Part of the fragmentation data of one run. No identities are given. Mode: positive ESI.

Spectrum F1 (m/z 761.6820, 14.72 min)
761.6838	999
281.0570	218
223.0702	129
371.1060	116
283.0566	60
355.0674	54
352.8491	53
689.5559	53
297.0831	49
164.1036	47
429.0897	45
505.0943	44
223.0585	42
432.0922	42
505.1151	42
598.9150	42
358.0671	40
580.0958	36
587.0232	36
100.1105	34
343.0162	34
373.0989	34

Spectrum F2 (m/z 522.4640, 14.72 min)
210.1561	999
210.1458	544
100.0779	175
111.0544	127
128.0684	124
111.0403	116
396.8995	88
210.1358	73
443.3090	68
182.1578	59
463.2992	57
322.7269	54
182.1514	51
211.1519	51
233.0794	51
440.8190	51

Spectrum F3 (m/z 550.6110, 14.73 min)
260.9851	999
203.0906	857
179.0689	743
100.1154	714
142.9420	714
383.1747	571
312.8975	543
509.4144	543
365.1756	514
385.1761	514

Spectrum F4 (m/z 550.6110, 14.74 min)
326.3065	999
291.1935	714
372.7375	666
510.4410	595
222.1441	547
283.0925	523
215.0866	428
523.1529	428

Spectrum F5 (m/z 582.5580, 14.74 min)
281.3011	999
282.2809	695
299.3046	578
537.5425	552
282.2950	341
538.5330	303
283.2838	194
300.3163	181
299.3170	155
554.3594	145
216.1104	84
309.3194	71
538.5096	71
253.2701	68
243.1111	65
328.3342	65
440.9054	65
332.1229	61
343.2968	61
541.4325	61
555.3607	61
371.2214	58

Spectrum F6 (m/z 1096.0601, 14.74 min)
559.5185	999
560.5312	168
560.5164	151
560.3281	24
829.1188	21

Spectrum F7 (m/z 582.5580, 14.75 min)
537.5399	999
281.2932	938
299.3082	788
282.3019	327
542.5438	312
282.2783	226
299.2928	172
281.3074	157
554.3836	149
291.1969	130
284.0243	120
538.5544	120
554.3270	115
536.3839	110
288.0356	106
281.3297	101
283.2765	96
300.2992	96
367.3369	86
565.1544	86

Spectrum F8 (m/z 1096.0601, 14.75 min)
559.5197	999
560.5204	223
732.4553	28
924.6354	25

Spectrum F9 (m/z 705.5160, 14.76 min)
705.5165	999
575.4613	115
677.4281	109
620.4257	91
583.3534	70
308.8870	62
464.2401	62
111.1171	59
327.9896	56
455.2409	56
530.2701	56
665.4888	53

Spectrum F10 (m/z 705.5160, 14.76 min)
705.5214	999
231.0709	83
531.4539	58
243.9515	56
699.5749	56
606.3411	51
660.4047	51
547.3522	49
364.2438	47
212.1412	45
454.1737	45
366.2288	43
456.9460	43
436.2746	41
464.3030	39
477.3073	39

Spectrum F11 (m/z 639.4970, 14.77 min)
343.1502	999
628.4369	952
503.6890	857

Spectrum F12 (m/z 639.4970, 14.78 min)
599.4254	999
282.9793	899
186.1246	832
139.1576	699
389.1926	699
125.0969	666

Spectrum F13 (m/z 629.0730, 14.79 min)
345.8138	999
541.1079	999
511.3742	916
187.1043	874
610.0855	874
132.9936	832
402.1215	749

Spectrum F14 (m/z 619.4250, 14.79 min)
219.2133	999
301.2797	616
265.1731	404

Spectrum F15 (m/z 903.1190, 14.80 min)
903.1268	999
788.4777	100
747.7700	74
885.3291	29
862.9302	25
554.8578	22
611.9686	22

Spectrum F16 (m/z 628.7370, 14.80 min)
628.7427	999
493.3166	148
165.0902	112
547.9123	112
587.1866	112
612.5278	108
214.1049	99
244.1582	99
221.1286	94
89.0594	90
447.2767	90
583.3097	90
611.5867	90
250.2337	85
415.2547	81

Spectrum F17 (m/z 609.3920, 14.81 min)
585.8910	999
591.5215	799
175.1166	666
238.1208	666
607.2429	666
305.2481	599
469.1565	599
547.4702	599

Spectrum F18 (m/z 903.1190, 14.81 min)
875.5624	999
667.2345	738
528.3666	630
840.0615	586
312.2524	456
901.0899	434
822.9271	413
623.5356	391
761.6473	391
876.6183	391

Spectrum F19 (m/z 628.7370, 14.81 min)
415.2518	999
258.2834	513
291.2433	513
403.2409	513
553.2944	513
133.0845	491
415.2619	448
380.3317	427
589.1884	427
89.0591	385
204.9176	385

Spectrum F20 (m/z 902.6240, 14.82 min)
564.8509	999
610.8555	976
734.7652	627
663.6805	558
642.4352	488
727.9880	488
367.8710	465
688.8821	465
732.8952	465
853.5109	418

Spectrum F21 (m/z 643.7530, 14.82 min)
133.0939	999
448.2143	936
544.4572	781
518.9691	749
531.2265	749
617.1642	718
175.0928	624
355.2318	624
247.1299	593
472.3734	562
603.5654	562

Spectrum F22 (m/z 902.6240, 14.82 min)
902.6336	999
427.2743	88
642.4250	80
900.1553	80
643.3636	72
835.7202	69

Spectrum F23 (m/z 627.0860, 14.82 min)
351.2364	999
415.2679	865
603.4216	666
525.3443	599
586.4664	466
403.2418	416
166.9720	400
585.1840	400
342.7289	366
265.2563	350
273.1877	350
415.2488	333
583.8865	333
438.2882	300
497.0317	300

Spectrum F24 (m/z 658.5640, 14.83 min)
343.0902	999
305.1219	473
433.2903	421
131.0750	386
600.4545	333
353.2071	315
371.2346	315
546.0925	315

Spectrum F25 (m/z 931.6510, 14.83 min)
327.3796	999
786.9393	879
855.2623	848
160.1477	757
207.9205	727
369.2818	727
729.0018	727
601.5189	606
886.7123	606
776.5777	545

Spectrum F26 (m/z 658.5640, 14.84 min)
177.1123	999
459.3109	673
382.1268	652
262.9846	510
347.1878	449
444.3492	449
381.1524	408
459.2916	408
491.2578	408
268.9580	387
318.8974	367
320.2629	367

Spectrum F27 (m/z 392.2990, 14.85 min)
206.9379	999
350.9584	999
365.3281	749
192.0869	678

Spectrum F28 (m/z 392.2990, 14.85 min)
213.0901	999
392.3015	718
311.3295	370
245.2390	348
215.1094	247
123.0818	202
261.8342	202
356.1869	202

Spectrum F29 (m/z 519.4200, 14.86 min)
326.9795	999
364.9620	325
419.2468	314
502.4934	314
415.0478	258
281.0530	213
98.9789	202
453.2512	202

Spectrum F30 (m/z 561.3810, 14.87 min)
292.2023	999
167.1167	764
243.9504	764
432.6945	646
439.8063	587
263.1845	558
318.9779	558
487.1829	558
109.0631	529

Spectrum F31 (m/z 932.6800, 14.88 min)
313.2857	999
635.6720	263
392.1227	248
888.2516	248
609.8613	232
878.8065	209
553.2600	201
903.1407	163
818.7695	155
868.6446	155
888.8602	155
653.0683	147

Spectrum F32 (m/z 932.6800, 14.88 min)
748.9054	999
101.1004	458
432.0214	437
536.5498	416
731.6065	416
884.5153	416
879.7450	396
479.3121	375

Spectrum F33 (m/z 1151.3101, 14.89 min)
1134.9603	999
1015.9978	959
372.1050	839
374.1074	799
521.1400	799
1015.9186	799
1136.2063	799
373.1067	760
373.1185	760
283.0378	719
359.0708	719
449.1254	719
690.6346	719
913.5972	719
1066.8749	719
1117.2659	719

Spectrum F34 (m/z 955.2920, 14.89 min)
328.1532	999
576.9507	804
840.9589	634
487.3858	560
928.6327	487
955.2870	487
774.7997	439

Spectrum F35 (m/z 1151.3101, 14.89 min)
1117.3003	999
185.8289	861
432.1060	861
355.0767	758
447.1149	758
521.1415	758
961.8445	758
943.3016	689
1128.4470	689
430.1125	655
969.0733	655
997.8281	620
1046.7307	620

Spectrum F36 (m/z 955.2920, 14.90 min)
955.2920	999
729.8378	576
288.9469	461
259.1649	403
174.0083	365

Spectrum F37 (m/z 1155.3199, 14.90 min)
1067.5364	999
1029.9133	780
1092.7502	593

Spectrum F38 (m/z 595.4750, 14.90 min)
331.0781	999
412.3086	735
393.0298	452
253.2191	339
260.9168	339
555.3527	339

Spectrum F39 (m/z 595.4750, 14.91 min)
595.4780	999
152.1100	208
539.3593	208
267.9969	187

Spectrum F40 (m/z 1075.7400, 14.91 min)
1075.7386	999
355.0641	125
449.1099	75
817.0156	75
430.0851	66
934.1995	66

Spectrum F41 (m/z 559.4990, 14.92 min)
510.2964	999
533.6885	880
269.1337	761
513.2606	642
177.0486	618
173.0135	523
346.1267	476
519.4328	452
298.1949	428

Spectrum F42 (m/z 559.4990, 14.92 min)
89.0614	999
397.0586	659
133.0786	510
151.0960	447
519.4438	383

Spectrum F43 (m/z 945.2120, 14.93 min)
945.2029	999
935.1188	64
908.6522	50
903.8621	39
568.5260	37
300.9909	31
365.1437	26
619.8110	26
465.9154	25

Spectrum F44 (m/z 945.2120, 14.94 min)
945.2161	999
858.2359	94
288.0488	83
486.3397	71
612.4417	71
825.6868	62
187.0319	59
775.0754	59
909.6640	56

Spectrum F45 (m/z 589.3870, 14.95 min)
551.4806	999
548.1569	965
110.1105	827
227.2110	792
281.1557	724
543.4838	689
553.3804	654
195.0290	620
478.2610	620

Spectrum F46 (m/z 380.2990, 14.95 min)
169.0557	999
133.0922	967
211.0984	805
291.1140	709
293.1439	676
341.0183	676
295.1265	644
380.3025	613
280.0931	612
339.1468	612
151.0917	580
207.0925	580

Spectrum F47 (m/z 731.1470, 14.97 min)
592.1948	999
133.0936	785
392.3068	553
690.6792	535
507.2474	464
371.1206	446
580.9089	428
688.9437	357
433.0961	339
640.9108	339
334.0556	321
504.3409	321
662.4095	321

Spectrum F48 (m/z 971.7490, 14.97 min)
971.7568	999
542.3855	119
702.5814	106
962.8983	71
704.9070	50
886.5421	45
912.5909	43
491.1131	39

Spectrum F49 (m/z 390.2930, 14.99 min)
296.0719	999
188.0453	673
247.1329	612
90.0066	571
113.1105	571
336.8159	489
112.0951	408
163.0650	408
91.0550	367
372.1784	367

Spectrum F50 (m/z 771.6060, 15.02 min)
771.6095	999
124.0879	144
688.5392	85
553.4786	60
723.3284	47
732.5789	44
731.2924	42
763.9166	42
757.1149	36
562.1115	35
372.1100	33
627.3900	33

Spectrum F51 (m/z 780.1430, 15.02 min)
560.4984	999
297.0880	948
156.1829	820
544.5085	666
198.9728	640
295.0797	461
570.9046	461
621.4083	461
736.6047	461

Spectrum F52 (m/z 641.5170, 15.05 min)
191.9414	999
557.1534	974
332.0468	692
475.2073	641
387.1313	487
326.2587	461
345.2263	461
456.7160	461
459.3285	461

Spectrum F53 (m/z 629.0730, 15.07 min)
551.3623	999
255.9892	649
158.9700	491
581.3959	456
309.2230	438
483.2600	403
579.1092	403
387.1338	368
458.0768	368
281.2517	333
431.3946	333
588.5366	333
89.0642	316
133.0812	316
620.7080	316

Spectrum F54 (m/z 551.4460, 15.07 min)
313.3282	999
133.0029	650
449.2783	571
383.1761	412
468.1593	412
208.1229	349
300.3125	333
495.2675	301
177.0459	285

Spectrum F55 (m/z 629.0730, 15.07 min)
545.4154	999
623.8633	800
349.2801	714
414.3530	600
617.8322	571
115.0758	542
529.7528	514
585.8364	514

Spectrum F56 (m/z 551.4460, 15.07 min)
419.2499	999
385.1849	974
126.9809	845
433.3324	717
310.3144	563
181.1484	487
282.2821	487
295.3128	487
297.2922	487
231.0721	461
505.3337	461

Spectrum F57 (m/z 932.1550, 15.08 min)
664.0916	999
911.4291	624
458.9874	599
477.1251	599
633.4600	549
849.9792	500
861.7065	500
718.8364	450

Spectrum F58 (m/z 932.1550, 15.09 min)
932.1556	999
805.5275	74
400.1919	52
341.8878	50
822.9332	43
829.5720	39
887.6409	39

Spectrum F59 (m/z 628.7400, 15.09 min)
628.7333	999
298.9810	219
280.1617	211
458.8870	195
477.2421	188
517.3596	180
415.2484	156
611.8210	156
223.8823	141
250.1807	141
589.4735	141

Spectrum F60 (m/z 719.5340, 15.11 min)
463.2942	999
197.0768	820
162.9971	615
120.0551	538
157.0777	512
281.2400	512
684.5964	487
426.1399	461
565.4879	461
692.4129	461

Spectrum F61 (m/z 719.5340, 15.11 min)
719.5303	999
665.3210	114
197.0809	96
417.7739	85
705.9223	81
225.1096	77
197.0576	74
545.4672	74
282.2579	70
673.5125	70
302.0843	66
491.3399	66

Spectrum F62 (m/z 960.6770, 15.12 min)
960.6641	999
932.6746	93
911.5712	70
874.9368	65
620.0996	54
940.1583	54
264.0834	51
732.8741	51
920.9333	51

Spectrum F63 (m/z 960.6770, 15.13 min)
960.6682	999
554.4061	194
493.2764	104
279.2244	101
552.8539	90
655.3141	79
533.1378	75
648.0894	75
893.4557	75
869.0418	72
634.4630	68

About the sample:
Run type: blank
Study: CoverCrop RootExudates LCMS/MS DDA
